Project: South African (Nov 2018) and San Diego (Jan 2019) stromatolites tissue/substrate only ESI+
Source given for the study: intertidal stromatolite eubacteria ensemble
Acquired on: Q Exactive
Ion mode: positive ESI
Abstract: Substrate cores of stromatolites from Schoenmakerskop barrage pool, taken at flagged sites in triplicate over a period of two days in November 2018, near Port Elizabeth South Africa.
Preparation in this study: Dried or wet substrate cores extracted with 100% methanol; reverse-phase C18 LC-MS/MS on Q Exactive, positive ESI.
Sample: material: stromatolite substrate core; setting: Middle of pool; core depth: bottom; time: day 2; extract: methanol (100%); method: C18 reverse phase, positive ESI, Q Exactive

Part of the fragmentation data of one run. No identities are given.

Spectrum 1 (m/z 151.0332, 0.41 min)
82.0139 [17.2%]; 86.9927 [14.7%]; 87.0441 [59.5%]; 100.0243 [47.8%]; 105.0033 [21.0%]; 105.0368 [15.8%]; 110.0086 [20.3%]; 118.0348 [10.8%]; 123.0138 [2.7%]; 128.0192 [100.0%]; 133.0317 [54.2%]; 146.0297 [11.5%]

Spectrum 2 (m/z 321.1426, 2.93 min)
138.0912 [4.9%]; 164.0704 [3.2%]; 166.0505 [3.1%]; 229.1334 [9.3%]; 230.1176 [7.9%]; 257.1283 [100.0%]; 258.1123 [77.6%]; 259.1440 [4.3%]; 275.1382 [2.1%]; 285.1233 [13.3%]; 286.1068 [16.1%]; 303.1331 [42.1%]; 303.1641 [2.5%]; 304.1178 [89.5%]

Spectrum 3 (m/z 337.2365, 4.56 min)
79.0544 [14.5%]; 81.0700 [40.1%]; 91.0542 [23.3%]; 93.0703 [28.8%]; 95.0854 [16.9%]; 99.0803 [31.7%]; 105.0700 [19.9%]; 107.0855 [27.2%]; 117.0697 [14.3%]; 119.0855 [22.2%]; 125.0959 [23.3%]; 129.0698 [12.3%]; 131.0855 [27.1%]; 133.1011 [24.1%]; 135.1167 [13.6%]; 145.1012 [18.4%]; 147.1162 [14.8%]; 171.1167 [18.8%]; 173.1322 [16.5%]; 185.1326 [14.3%]; 301.2160 [20.4%]; 337.2346 [100.0%]

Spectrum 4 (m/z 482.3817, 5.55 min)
379.3180 [35.9%]; 395.3130 [100.0%]; 482.3817 [36.9%]

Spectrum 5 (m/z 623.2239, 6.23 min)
91.9351 [3.6%]; 561.2197 [19.2%]; 579.2338 [100.0%]

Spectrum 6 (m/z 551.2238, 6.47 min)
423.2209 [1.7%]; 435.1731 [3.2%]; 449.1982 [5.0%]; 450.2047 [4.8%]; 451.2484 [3.9%]; 462.2064 [2.0%]; 463.1729 [3.7%]; 477.2294 [5.6%]; 478.1996 [26.3%]; 479.2450 [7.5%]; 490.2011 [3.9%]; 492.2108 [1.6%]; 495.2401 [5.9%]; 505.2230 [64.6%]; 505.2981 [3.1%]; 506.3249 [1.5%]; 509.2573 [3.7%]; 523.2318 [52.1%]; 533.2760 [6.9%]; 551.2213 [100.0%]

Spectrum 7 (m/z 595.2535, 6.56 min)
78.9958 [4.8%]; 108.9997 [4.9%]; 136.1432 [5.2%]; 195.9144 [4.7%]; 197.2426 [5.3%]; 349.0165 [6.1%]; 416.8638 [5.4%]; 463.2094 [9.4%]; 535.2330 [63.3%]; 559.2072 [13.4%]; 577.2172 [11.0%]; 595.2560 [100.0%]

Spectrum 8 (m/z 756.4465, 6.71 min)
91.8705 [4.3%]; 93.8975 [3.8%]; 140.0680 [3.6%]; 347.1824 [37.8%]; 432.2538 [15.1%]; 472.2496 [3.9%]; 501.3189 [5.0%]; 523.0679 [4.3%]; 551.3615 [5.1%]; 756.4471 [100.0%]

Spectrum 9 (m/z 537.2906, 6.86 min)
93.9292 [0.6%]; 407.2239 [1.8%]; 409.2387 [1.2%]; 421.1939 [1.0%]; 421.2383 [1.7%]; 422.2483 [4.4%]; 435.2134 [0.9%]; 436.2619 [3.5%]; 437.2719 [13.1%]; 449.2341 [2.0%]; 450.2811 [0.7%]; 464.2509 [0.9%]; 465.3013 [1.5%]; 481.2619 [1.0%]; 493.2197 [1.5%]; 494.2658 [2.0%]; 507.2332 [0.7%]; 508.2447 [2.3%]; 509.2946 [27.0%]; 521.2534 [0.7%]; 522.2614 [5.3%]; 537.2913 [100.0%]

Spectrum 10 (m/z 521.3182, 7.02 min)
83.0492 [4.2%]; 111.0441 [100.0%]; 194.9998 [17.1%]; 251.0259 [12.5%]; 521.3182 [52.7%]

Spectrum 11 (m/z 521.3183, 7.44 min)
83.0493 [4.3%]; 111.0440 [100.0%]; 142.9387 [2.5%]; 166.0498 [2.1%]; 194.9998 [18.9%]; 251.0252 [14.4%]; 358.6542 [2.4%]; 521.3184 [54.4%]

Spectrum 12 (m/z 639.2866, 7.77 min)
88.8787 [6.0%]; 93.1105 [5.1%]; 95.9333 [6.2%]; 465.2280 [20.7%]; 492.2149 [9.1%]; 503.2421 [14.2%]; 521.2541 [13.1%]; 537.2452 [13.7%]; 565.2451 [97.2%]; 580.2681 [12.7%]; 593.2129 [29.7%]; 607.2539 [20.1%]; 639.2821 [100.0%]

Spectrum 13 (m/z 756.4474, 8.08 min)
115.0791 [3.2%]; 148.9738 [2.7%]; 205.1201 [3.4%]; 444.2552 [10.7%]; 594.3574 [3.9%]; 626.3839 [10.8%]; 756.4476 [100.0%]

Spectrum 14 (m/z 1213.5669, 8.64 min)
317.8003 [2.7%]; 451.0756 [2.2%]; 461.2328 [2.8%]; 547.2689 [18.5%]; 607.2919 [100.0%]; 607.3934 [4.9%]; 629.2713 [14.9%]; 707.7977 [2.3%]; 721.2709 [2.6%]

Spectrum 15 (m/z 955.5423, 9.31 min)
214.0385 [2.1%]; 513.1763 [50.8%]; 523.1573 [42.0%]; 551.1927 [4.2%]; 555.1870 [100.0%]; 572.1892 [43.4%]; 573.1959 [4.2%]; 595.1784 [3.4%]; 609.1906 [6.1%]; 627.2080 [76.0%]; 645.2179 [40.2%]; 677.2479 [10.0%]

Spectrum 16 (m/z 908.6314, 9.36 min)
77.9443 [2.1%]; 81.0700 [3.9%]; 83.0857 [4.5%]; 95.0854 [7.3%]; 97.1013 [3.0%]; 176.1157 [3.3%]; 254.2857 [3.6%]; 266.2841 [29.3%]; 284.2951 [28.6%]; 286.2742 [10.6%]; 385.0671 [3.2%]; 481.7737 [2.7%]; 534.5262 [8.7%]; 552.5340 [100.0%]; 570.5457 [44.5%]; 728.5625 [3.5%]

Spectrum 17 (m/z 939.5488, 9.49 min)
107.9113 [2.6%]; 112.9077 [3.2%]; 243.1729 [3.4%]; 473.2934 [2.9%]; 497.1805 [15.2%]; 546.4116 [3.1%]; 556.1956 [100.0%]; 569.2012 [9.6%]; 629.2236 [65.8%]; 661.2546 [3.4%]; 712.2410 [3.4%]; 723.6935 [3.5%]; 773.7892 [3.1%]

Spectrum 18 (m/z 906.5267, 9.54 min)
85.0285 [2.1%]; 95.0855 [3.5%]; 109.1010 [2.2%]; 121.1011 [2.0%]; 285.2424 [10.1%]; 311.2579 [17.8%]; 337.2735 [5.2%]; 495.1901 [14.0%]; 540.1870 [2.2%]; 547.4717 [9.2%]; 628.2403 [100.0%]

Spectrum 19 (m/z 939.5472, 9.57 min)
497.1812 [11.9%]; 556.1951 [100.0%]; 569.2040 [5.8%]; 597.2051 [2.2%]; 629.2241 [63.5%]

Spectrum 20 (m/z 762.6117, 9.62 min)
80.0057 [2.1%]; 86.0965 [10.0%]; 124.9996 [6.1%]; 184.0733 [100.0%]; 236.1492 [13.9%]; 251.0703 [2.4%]; 264.8045 [2.4%]; 432.9400 [2.9%]; 480.3684 [3.0%]; 482.3863 [2.6%]; 498.3790 [3.9%]; 613.3362 [2.7%]; 762.6206 [17.7%]

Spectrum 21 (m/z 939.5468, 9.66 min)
497.1803 [12.2%]; 556.1948 [100.0%]; 569.2042 [4.2%]; 574.2015 [2.6%]; 597.2114 [3.1%]; 629.2246 [70.5%]; 661.2516 [3.6%]; 671.4332 [2.1%]; 898.3713 [2.2%]

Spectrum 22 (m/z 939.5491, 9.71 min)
167.1686 [2.7%]; 340.3259 [3.3%]; 497.1805 [12.2%]; 556.1948 [100.0%]; 629.2242 [61.0%]; 691.7014 [3.2%]

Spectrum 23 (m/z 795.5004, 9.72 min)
97.0285 [7.1%]; 174.9778 [6.0%]; 310.2922 [5.7%]; 491.2579 [24.6%]; 539.7749 [5.5%]; 545.3064 [15.2%]; 641.6375 [6.3%]; 795.5021 [100.0%]

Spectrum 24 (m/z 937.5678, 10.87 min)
253.1693 [3.0%]; 282.1358 [5.3%]; 529.2455 [20.2%]; 557.2363 [15.1%]; 585.2353 [17.9%]; 589.2594 [3.9%]; 601.2270 [3.4%]; 617.2603 [100.0%]; 895.5588 [11.7%]

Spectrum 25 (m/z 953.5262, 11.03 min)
107.8976 [4.3%]; 176.1608 [5.3%]; 203.7716 [4.0%]; 428.1861 [4.6%]; 455.1724 [12.3%]; 478.3136 [4.2%]; 483.1662 [16.2%]; 487.4309 [4.2%]; 529.3989 [4.7%]; 539.1951 [10.5%]; 555.1865 [6.8%]; 560.2260 [10.0%]; 587.2139 [16.5%]; 588.2208 [100.0%]; 615.2086 [21.5%]; 619.2430 [9.6%]; 629.2226 [7.1%]; 635.5262 [4.8%]; 643.2006 [11.0%]; 647.2351 [8.2%]; 674.2227 [6.4%]; 675.2301 [31.0%]

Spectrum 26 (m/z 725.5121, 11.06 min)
95.0853 [2.3%]; 127.0380 [2.3%]; 137.1767 [2.3%]; 196.9090 [2.3%]; 236.1480 [7.2%]; 237.1511 [3.3%]; 313.2740 [4.3%]; 469.2773 [15.7%]; 497.3074 [10.8%]; 670.9877 [2.8%]; 725.5135 [100.0%]

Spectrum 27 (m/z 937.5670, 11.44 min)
239.1184 [5.6%]; 253.1332 [31.2%]; 283.1062 [8.1%]; 389.1743 [8.3%]; 400.1636 [18.6%]; 404.1967 [100.0%]; 416.1594 [6.6%]; 431.1846 [5.8%]; 432.1887 [20.1%]; 460.1854 [8.3%]; 477.1638 [4.0%]; 492.2127 [86.1%]; 498.1574 [4.1%]; 521.2121 [5.2%]; 523.2333 [43.5%]; 525.2117 [8.0%]; 539.2272 [5.1%]; 540.2299 [5.6%]; 549.2111 [6.9%]; 599.2483 [32.2%]; 627.2455 [75.2%]; 659.2706 [52.8%]

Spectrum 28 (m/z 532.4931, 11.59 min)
89.0056 [5.7%]; 105.0699 [13.7%]; 115.0210 [4.9%]; 143.0160 [17.0%]; 161.0260 [1.6%]; 250.1596 [1.1%]; 329.2138 [1.3%]; 331.7302 [0.9%]; 350.8935 [0.9%]; 394.1065 [1.0%]; 428.4247 [1.6%]; 532.4872 [100.0%]

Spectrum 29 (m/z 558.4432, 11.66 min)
75.9548 [23.8%]; 85.9919 [18.2%]; 105.0698 [100.0%]; 136.8996 [20.2%]; 143.0158 [97.9%]

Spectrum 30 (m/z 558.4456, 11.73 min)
98.0423 [20.8%]; 105.0698 [100.0%]; 143.0159 [93.7%]; 554.7625 [26.4%]

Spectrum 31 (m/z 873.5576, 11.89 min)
81.0700 [4.4%]; 161.0736 [3.9%]; 450.7960 [4.2%]; 519.1111 [4.3%]; 535.3246 [14.8%]; 586.2794 [4.7%]; 595.2615 [4.6%]; 837.5835 [100.0%]; 873.5575 [33.6%]

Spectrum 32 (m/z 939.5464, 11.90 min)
370.0463 [3.3%]; 413.0215 [3.4%]; 469.1902 [19.1%]; 501.2151 [14.0%]; 515.2252 [3.8%]; 523.1949 [12.9%]; 524.2006 [17.9%]; 525.2140 [5.7%]; 528.1908 [4.4%]; 541.2088 [17.6%]; 542.2090 [25.8%]; 556.1939 [3.7%]; 557.2557 [3.9%]; 573.2357 [23.7%]; 574.2412 [100.0%]; 601.2302 [8.6%]; 602.2362 [3.5%]; 629.2296 [7.6%]; 660.2419 [11.1%]; 661.2505 [29.9%]; 852.5310 [4.2%]; 939.5495 [3.5%]

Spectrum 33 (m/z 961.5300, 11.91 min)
525.2122 [10.9%]; 547.1960 [12.8%]; 579.2214 [48.6%]; 595.2159 [100.0%]; 682.2232 [85.6%]

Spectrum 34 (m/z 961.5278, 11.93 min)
136.1280 [6.4%]; 181.2213 [5.6%]; 235.1421 [6.0%]; 242.0181 [5.4%]; 579.2193 [48.7%]; 595.2169 [100.0%]; 682.2249 [77.0%]

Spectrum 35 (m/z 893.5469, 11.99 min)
481.1868 [10.2%]; 482.1900 [17.6%]; 510.2025 [3.1%]; 538.2352 [2.0%]; 539.2415 [100.0%]; 555.2230 [9.3%]; 583.2193 [2.7%]; 614.2372 [16.7%]; 615.2411 [41.2%]; 893.5507 [6.3%]

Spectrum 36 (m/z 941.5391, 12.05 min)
130.0640 [3.5%]; 194.8263 [3.5%]; 201.8199 [3.9%]; 232.0784 [3.3%]; 384.3263 [3.9%]; 499.2092 [4.3%]; 527.2050 [100.0%]; 559.2286 [15.9%]; 576.2371 [5.3%]; 581.2413 [25.5%]; 603.2214 [4.6%]; 631.2169 [9.0%]; 663.2460 [6.5%]; 859.5333 [8.0%]; 881.5102 [10.7%]; 941.5333 [7.9%]

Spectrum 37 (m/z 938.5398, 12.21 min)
469.1877 [3.7%]; 513.1770 [11.6%]; 525.2131 [26.4%]; 527.1914 [3.8%]; 555.1876 [16.8%]; 586.2037 [3.2%]; 601.2294 [100.0%]; 628.2151 [5.7%]; 660.2416 [5.9%]; 879.5245 [3.4%]

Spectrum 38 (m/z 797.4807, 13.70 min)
171.1041 [1.9%]; 195.0029 [7.8%]; 198.9636 [3.4%]; 199.1453 [1.9%]; 243.8456 [2.1%]; 270.9850 [11.8%]; 280.0832 [2.4%]; 288.9962 [10.6%]; 291.7989 [1.9%]; 327.0144 [2.6%]; 441.9603 [2.1%]; 455.2227 [1.9%]; 569.2724 [4.1%]; 586.6568 [2.2%]; 641.9449 [2.1%]; 647.0213 [2.0%]; 797.4816 [100.0%]

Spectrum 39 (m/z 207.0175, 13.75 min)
115.9640 [100.0%]; 116.9719 [5.3%]; 133.9745 [22.0%]; 148.0866 [2.7%]; 156.9906 [5.0%]; 165.1135 [4.4%]; 165.9909 [8.6%]; 184.0014 [11.9%]; 190.0972 [2.7%]
